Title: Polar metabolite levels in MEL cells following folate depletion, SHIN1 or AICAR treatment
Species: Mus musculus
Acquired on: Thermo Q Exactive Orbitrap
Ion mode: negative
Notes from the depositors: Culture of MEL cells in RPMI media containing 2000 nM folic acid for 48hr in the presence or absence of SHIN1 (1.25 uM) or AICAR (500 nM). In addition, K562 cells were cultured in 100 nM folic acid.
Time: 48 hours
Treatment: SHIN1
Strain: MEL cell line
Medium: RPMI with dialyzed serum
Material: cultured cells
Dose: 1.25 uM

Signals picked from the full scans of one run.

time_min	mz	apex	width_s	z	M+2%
2.22	482.253	2.0e5	29	1	-
2.22	331.067	1.7e5	10	-	-
2.22	328.067	1.4e5	13	-	-
2.22	233.030	1.4e5	7	-	-
2.22	266.030	1.3e5	9	-	-
2.22	607.115	1.0e5	10	-	-
2.22	310.056	9.6e4	20	-	-
2.22	269.175	9.5e4	9	-	-
2.22	643.097	7.3e4	9	-	-
2.24	283.046	8.9e5	7	1	-
2.24	453.105	7.7e5	7	1	-
2.24	196.025	7.5e5	10	1	-
2.24	113.012	5.8e5	9	-	-
2.24	111.045	2.4e5	9	-	-
2.24	171.102	2.3e5	12	-	-
2.24	237.040	2.1e5	7	-	-
2.24	228.160	2.1e5	6	-	-
2.24	284.041	1.7e5	13	-	-
2.24	218.067	1.7e5	7	-	-
2.24	348.057	1.5e5	6	-	-
2.24	330.083	1.5e5	9	-	-
2.24	225.003	1.2e5	9	-	-
2.24	127.076	1.2e5	6	-	-
2.24	763.564	1.2e5	46	-	-
2.24	301.056	1.1e5	9	-	-
2.24	295.057	1.1e5	7	-	-
2.24	330.046	1.1e5	7	-	-
2.24	198.004	1.1e5	9	-	-
2.24	180.030	9.9e4	16	-	-
2.24	363.057	9.5e4	14	-	-
2.24	318.083	8.9e4	13	-	-
2.24	187.097	8.6e4	10	-	-
2.24	136.040	8.3e4	22	-	-
2.24	221.020	8.0e4	6	-	-
2.24	246.061	7.3e4	43	-	-
2.24	252.051	5.9e4	10	-	-
2.24	428.084	5.7e4	6	-	-
2.26	159.030	8.3e5	13	-	-
2.26	219.051	7.7e5	6	-	-
2.26	333.046	6.4e5	9	1	-
